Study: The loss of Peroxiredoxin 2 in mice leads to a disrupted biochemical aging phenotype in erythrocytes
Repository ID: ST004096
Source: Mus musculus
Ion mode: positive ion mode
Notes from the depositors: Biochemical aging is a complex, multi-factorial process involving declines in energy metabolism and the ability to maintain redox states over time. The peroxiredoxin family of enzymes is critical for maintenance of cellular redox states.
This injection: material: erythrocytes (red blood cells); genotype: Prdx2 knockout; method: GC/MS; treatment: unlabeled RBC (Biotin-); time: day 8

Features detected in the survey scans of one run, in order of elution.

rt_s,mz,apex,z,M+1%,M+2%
665,209.1,1.2e5,-,-,-
666,146.7,1.3e5,-,-,-
666,281.0,1.1e5,-,-,-
666,281.4,8.0e4,-,-,-
668,217.3,1.3e5,1,22,15
668,72.3,8.4e4,-,-,-
668,148.1,8.4e4,-,-,-
669,191.1,8.1e4,-,-,-
670,133.1,8.0e4,-,-,-
672,86.1,1.1e5,-,-,-
673,208.1,1.6e5,-,-,-
673,146.7,1.4e5,-,-,-
673,72.1,7.1e4,-,-,-
674,280.9,1.0e5,-,-,-
674,281.2,9.6e4,-,-,-
675,206.6,2.1e5,-,-,-
675,209.1,8.2e4,-,-,-
676,86.2,9.8e4,-,-,-
679,86.2,3.0e5,-,-,-
680,206.1,8.5e4,-,-,-
681,206.5,1.3e5,-,-,-
681,311.8,1.8e5,-,-,-
681,71.9,1.7e5,-,-,-
681,269.3,1.3e5,1,27,-
681,143.1,8.5e4,-,-,-
681,58.2,7.2e4,-,-,-
682,116.2,3.5e5,-,-,-
682,131.2,3.5e5,-,-,-
682,74.1,3.5e5,-,-,-
682,312.4,2.6e5,-,-,-
682,130.2,2.3e5,-,-,-
682,57.1,2.2e5,-,-,-
682,69.1,2.1e5,-,-,-
682,56.1,1.4e5,-,-,-
682,133.1,1.3e5,-,-,-
682,95.0,1.0e5,-,-,-
682,191.1,1.0e5,-,-,-
682,68.2,1.0e5,-,-,-
682,71.1,9.8e4,-,-,-
682,81.2,9.4e4,-,-,-
682,201.1,8.8e4,-,-,-
682,97.1,8.6e4,-,-,-
682,58.8,8.4e4,-,-,-
682,83.1,8.0e4,-,-,-
682,91.1,7.6e4,-,-,-
682,171.2,7.0e4,-,-,-
682,84.1,8.0e4,-,-,-
683,206.2,1.2e5,-,-,-
683,96.1,8.0e4,-,-,-
683,148.1,9.2e4,-,-,-
684,209.1,1.1e5,-,-,-
684,281.1,9.0e4,-,-,-
684,118.2,7.6e4,-,-,-
685,298.8,8.0e4,-,-,-
685,133.1,8.4e4,-,-,-
686,299.3,9.7e4,-,-,-
686,206.7,2.5e5,-,-,-
688,281.4,8.2e4,-,-,-
688,76.8,7.2e4,-,-,-
691,206.4,1.5e5,-,-,-
693,265.0,3.2e5,-,-,-
693,129.0,3.1e5,-,-,-
693,146.5,2.7e5,-,-,-
693,190.3,2.0e5,-,-,-
693,433.3,1.1e5,-,-,-
693,132.5,9.9e4,-,-,-
693,316.6,9.7e4,-,-,-
693,189.3,8.6e4,-,-,-
693,267.1,7.2e4,-,-,-
693,304.4,3.6e5,-,-,-
693,192.1,3.3e5,-,-,-
693,291.1,3.2e5,1,30,-
693,133.1,2.8e5,1,17,20
693,320.2,2.1e5,1,30,-
693,103.1,2.0e5,-,-,-
693,367.2,2.0e5,1,25,-
693,129.3,2.0e5,-,-,-
693,203.4,1.6e5,-,-,-
693,71.8,1.4e5,-,-,-
693,193.1,1.4e5,-,-,-
693,432.3,1.4e5,-,-,-
693,215.7,1.3e5,-,-,-
693,266.3,1.2e5,-,-,-
693,303.0,1.2e5,-,-,-
693,131.2,1.1e5,-,-,-
693,55.2,1.0e5,-,-,-
693,393.4,9.9e4,-,-,-
693,302.3,9.5e4,-,-,-
693,130.3,9.1e4,-,-,-
693,143.3,8.7e4,-,-,-
693,208.8,8.4e4,-,-,-
693,216.2,8.1e4,-,-,-
693,145.0,7.3e4,-,-,-
693,96.2,7.0e4,-,-,-
693,72.3,3.1e5,-,-,-
693,221.2,2.0e5,1,27,15
693,145.9,1.5e5,-,-,-
693,293.2,1.2e5,-,-,-
697,69.3,9.8e4,-,-,-
697,105.1,3.8e5,-,-,-
697,275.2,2.0e5,-,-,-
697,85.1,1.2e5,-,-,-
697,103.1,1.1e5,-,-,-
697,131.3,7.6e4,-,-,-
697,55.1,3.4e5,-,-,-
697,104.1,3.0e5,-,-,-
697,71.0,2.7e5,-,-,-
697,117.1,2.0e5,-,-,-
697,69.0,1.9e5,-,-,-
697,78.1,1.7e5,-,-,-
697,65.1,1.7e5,-,-,-
697,77.1,1.7e5,-,-,-
697,119.1,1.4e5,-,-,-
697,134.2,1.3e5,-,-,-
697,106.2,1.2e5,-,-,-
697,148.2,1.1e5,-,-,-
697,132.3,1.1e5,-,-,-
697,70.1,1.1e5,-,-,-
697,56.1,1.1e5,-,-,-
697,79.1,1.0e5,-,-,-
697,97.2,7.8e4,-,-,-
697,115.2,7.2e4,-,-,-
698,89.9,1.2e5,-,-,-
698,299.4,8.9e4,-,-,-
698,217.2,7.3e4,-,-,-
698,147.0,3.3e5,-,-,-
699,206.2,8.6e4,-,-,-
700,69.1,7.1e4,-,-,-
701,209.1,8.6e4,-,-,-
701,72.6,1.5e5,-,-,-
701,281.1,1.1e5,-,-,-
701,85.7,8.3e4,-,-,-
703,86.2,7.5e4,-,-,-
705,206.2,9.0e4,-,-,-
706,208.1,1.5e5,-,-,-
706,146.7,1.6e5,-,-,-
707,117.2,8.1e4,-,-,-
707,74.8,1.7e5,-,-,-
709,72.6,1.6e5,-,-,-
709,93.0,9.2e4,-,-,-
709,75.0,1.8e5,-,-,-
709,327.3,1.2e5,-,-,-
710,83.1,8.1e4,-,-,-
710,328.4,7.1e4,-,-,-
710,326.8,1.1e5,-,-,-
710,96.2,8.2e4,-,-,-
710,86.2,7.7e4,-,-,-
712,299.1,1.7e5,-,-,-
712,206.3,7.5e4,-,-,-
713,74.8,1.3e5,-,-,-
714,66.1,7.3e4,-,-,-
716,297.1,3.6e5,-,-,-
716,387.2,1.8e5,-,-,-
716,225.1,1.2e5,-,-,-
716,210.3,9.2e4,-,-,-
716,205.3,7.4e4,-,-,-
716,298.1,1.9e5,-,-,-
716,315.2,1.6e5,-,-,-
716,369.1,1.4e5,1,37,-
716,227.2,1.3e5,1,14,-
716,209.1,1.1e5,-,-,-
716,133.3,1.0e5,-,-,-
716,72.2,1.0e5,-,-,-
716,253.2,8.9e4,-,-,-
716,193.2,8.0e4,-,-,-
716,388.2,7.9e4,-,-,-
716,86.2,1.2e5,-,-,-
718,56.2,7.2e4,-,-,-
720,221.1,7.4e4,-,-,-
721,314.1,8.2e4,-,-,-
721,71.4,7.3e4,-,-,-
721,299.1,2.5e5,-,-,-
721,227.0,2.0e5,-,-,-
721,314.9,1.2e5,-,-,-
721,77.1,9.9e4,-,-,-
721,242.2,9.5e4,-,-,-
721,255.2,9.0e4,-,-,-
721,217.2,9.0e4,-,-,-
721,129.1,8.2e4,-,-,-
721,211.1,3.1e5,1,13,-
721,342.2,2.4e5,1,22,23
721,191.1,1.5e5,-,-,-
721,243.2,1.5e5,1,23,-
721,315.2,1.3e5,1,35,-
721,217.0,1.2e5,1,18,-
721,300.2,1.1e5,-,-,-
721,133.1,1.1e5,-,-,-
721,146.0,8.3e4,-,-,-
721,72.2,1.6e5,-,-,-
722,149.1,7.2e4,-,-,-
723,86.1,1.1e5,-,-,-
723,79.0,1.0e5,-,-,-
723,91.0,7.8e4,-,-,-
723,131.1,9.5e4,-,-,-
723,209.1,8.8e4,-,-,-
724,74.2,1.8e5,-,-,-
724,69.2,1.5e5,-,-,-
724,97.2,1.5e5,-,-,-
724,202.3,1.3e5,-,-,-
724,98.1,9.1e4,-,-,-
724,128.1,8.8e4,-,-,-
724,71.2,7.2e4,-,-,-
724,129.1,3.4e5,-,-,-
724,55.1,3.2e5,-,-,-
724,81.2,1.6e5,-,-,-
724,67.1,1.6e5,-,-,-
724,96.0,1.4e5,-,-,-
724,54.2,1.3e5,-,-,-
724,116.0,1.3e5,-,-,-
724,130.2,9.8e4,-,-,-
724,76.1,9.7e4,-,-,-
724,83.2,9.6e4,-,-,-
724,132.0,9.3e4,-,-,-
724,82.2,9.1e4,-,-,-
724,84.3,7.1e4,-,-,-
724,145.2,1.9e5,-,-,-
724,95.1,1.3e5,-,-,-
724,84.0,1.1e5,-,-,-
724,144.9,9.4e4,-,-,-
724,217.2,7.0e4,-,-,-
725,206.3,1.4e5,-,-,-
727,191.1,8.7e4,-,-,-
728,73.7,8.4e4,-,-,-
729,206.5,9.9e4,-,-,-
729,116.2,2.2e5,-,-,-
729,339.6,7.8e4,-,-,-
729,297.3,7.6e4,-,-,-
729,145.1,4.1e5,-,-,-
729,132.1,3.6e5,-,-,-
729,55.1,3.0e5,-,-,-
729,342.3,3.0e5,1,26,-
729,131.1,2.8e5,-,-,-
729,74.1,2.7e5,-,-,-
729,57.2,1.6e5,-,-,-
729,133.0,1.4e5,-,-,-
729,69.2,1.2e5,-,-,-
729,146.2,1.2e5,-,-,-
729,97.1,1.1e5,-,-,-
729,66.9,1.1e5,-,-,-
729,71.2,1.0e5,-,-,-
729,56.1,1.0e5,-,-,-
729,313.3,8.7e4,-,-,-
729,356.4,7.3e4,-,-,-
729,70.0,7.2e4,-,-,-
730,72.1,1.8e5,-,-,-
730,205.1,1.1e5,-,-,-
730,130.0,1.0e5,-,-,-
730,95.0,8.6e4,-,-,-
730,54.3,7.8e4,-,-,-
730,201.2,7.4e4,-,-,-
730,93.0,7.3e4,-,-,-
730,217.3,8.7e4,-,-,-
730,190.7,7.4e4,-,-,-
731,193.1,8.2e4,-,-,-
732,160.3,1.4e5,-,-,-
732,117.1,1.2e5,-,-,-
732,161.2,8.8e4,-,-,-
732,115.3,3.0e5,-,-,-
732,160.0,2.9e5,-,-,-
732,172.1,2.3e5,-,-,-
732,157.1,1.9e5,-,-,-
732,173.2,1.7e5,-,-,-
732,142.2,1.7e5,-,-,-
732,59.1,1.6e5,1,11,-
732,143.1,1.5e5,-,-,-
732,85.9,1.5e5,-,-,-
732,100.1,1.4e5,-,-,-
732,170.3,1.4e5,-,-,-
732,200.4,1.2e5,-,-,-
732,201.3,1.1e5,-,-,-
732,155.1,1.1e5,-,-,-
732,130.1,1.0e5,-,-,-
732,71.9,1.0e5,-,-,-
732,204.3,8.9e4,-,-,-
732,154.2,8.4e4,-,-,-
732,93.1,7.9e4,-,-,-
732,171.2,7.9e4,-,-,-
732,114.2,7.8e4,-,-,-
732,217.3,7.7e4,-,-,-
732,303.3,7.3e4,1,27,-
732,214.3,1.3e5,-,-,-
732,86.2,1.2e5,-,-,-
732,128.1,8.6e4,-,-,-
732,84.1,8.4e4,-,-,-
732,115.0,8.4e4,-,-,-
732,169.3,7.1e4,-,-,-
733,76.0,7.1e4,-,-,-
733,299.1,9.2e4,-,-,-
734,209.0,9.2e4,-,-,-
735,221.2,7.0e4,-,-,-
735,132.7,7.3e4,-,-,-
737,280.6,7.4e4,-,-,-
739,206.4,1.2e5,-,-,-
740,299.1,1.1e5,-,-,-
742,204.2,3.5e5,-,-,-
742,205.2,1.2e5,-,-,-
742,204.3,9.0e4,-,-,-
744,206.6,1.9e5,-,-,-
744,123.0,7.7e4,-,-,-
744,253.2,7.2e4,-,-,-
744,191.2,1.0e5,-,-,-
744,101.1,8.0e4,-,-,-
744,129.2,7.8e4,-,-,-
745,116.9,1.2e5,-,-,-
745,65.1,9.2e4,-,-,-
745,55.2,3.6e5,-,-,-
745,105.1,3.1e5,-,-,-
745,71.1,2.5e5,-,-,-
745,303.4,2.2e5,1,19,-
745,104.1,2.1e5,-,-,-
745,56.2,1.3e5,-,-,-
745,69.1,1.2e5,-,-,-
745,77.0,1.1e5,-,-,-
745,119.2,1.1e5,-,-,-
745,78.1,1.1e5,-,-,-
745,79.2,8.6e4,-,-,-
745,85.2,8.3e4,-,-,-
745,132.1,8.2e4,-,-,-
745,106.1,8.1e4,-,-,-
745,206.1,7.9e4,-,-,-
745,89.1,7.1e4,-,-,-
745,68.2,7.0e4,-,-,-
746,193.3,8.1e4,1,20,-
746,129.2,7.8e4,-,-,-
746,315.1,7.3e4,-,-,-
747,72.5,2.4e5,-,-,-
748,76.6,7.1e4,-,-,-
748,221.2,7.5e4,1,26,-
748,341.1,7.0e4,-,-,-
749,281.1,1.7e5,-,-,-
749,146.3,7.2e4,-,-,-
750,148.2,7.8e4,-,-,-
750,299.1,1.3e5,-,-,-
750,86.1,8.6e4,-,-,-
750,216.9,7.9e4,-,-,-
751,305.3,7.7e4,-,-,-
751,204.2,1.8e5,-,-,-
751,205.1,1.8e5,-,-,-
751,217.2,1.7e5,-,-,-
751,191.1,1.7e5,-,-,-
751,149.1,7.4e4,-,-,-
751,203.2,8.3e4,-,-,-
754,72.4,2.6e5,-,-,-
754,130.3,7.4e4,-,-,-
754,83.2,9.2e4,-,-,-
754,84.1,7.3e4,-,-,-
755,55.2,2.0e5,-,-,-
755,69.1,1.9e5,-,-,-
755,57.1,1.3e5,-,-,-
755,97.1,1.2e5,-,-,-
755,111.1,7.7e4,-,-,-
755,70.2,7.2e4,-,-,-
755,265.2,7.1e4,-,-,-
755,206.1,1.0e5,-,-,-
755,205.3,7.6e4,-,-,-
755,95.0,7.3e4,-,-,-
756,75.0,3.8e5,-,-,-
756,79.1,2.8e5,-,-,-
756,117.1,2.3e5,-,-,-
756,91.1,2.2e5,-,-,-
756,93.1,1.9e5,-,-,-
756,77.0,1.8e5,-,-,-
756,74.1,1.7e5,-,-,-
756,80.1,1.5e5,-,-,-
756,106.1,1.1e5,-,-,-
756,129.2,1.0e5,-,-,-
756,119.1,9.9e4,-,-,-
756,71.2,9.8e4,-,-,-
756,150.1,9.0e4,-,-,-
756,128.7,8.8e4,-,-,-
756,130.9,7.8e4,-,-,-
756,107.1,7.3e4,-,-,-
756,68.1,7.1e4,-,-,-
756,67.1,1.7e5,-,-,-
756,133.1,1.2e5,-,-,-
756,78.1,1.1e5,-,-,-
756,92.1,1.0e5,-,-,-
756,96.1,9.9e4,-,-,-
756,94.1,8.6e4,-,-,-
756,105.1,8.0e4,-,-,-
756,149.2,7.4e4,-,-,-
756,135.0,7.1e4,-,-,-
756,206.5,1.5e5,-,-,-
756,80.6,7.5e4,-,-,-
756,102.9,7.2e4,-,-,-
757,191.1,1.2e5,-,-,-
759,299.1,8.5e4,-,-,-
759,56.2,8.9e4,-,-,-
760,147.3,2.7e5,-,-,-
760,57.2,8.5e4,-,-,-
760,129.1,1.4e5,-,-,-
760,117.1,9.9e4,1,17,-
761,205.3,1.0e5,-,-,-
762,341.1,1.0e5,1,17,-
762,133.3,8.3e4,-,-,-
762,280.8,7.7e4,-,-,-
763,318.2,1.1e5,-,-,-
763,299.2,1.1e5,-,-,-
763,96.3,7.0e4,-,-,-
764,72.4,9.9e4,-,-,-
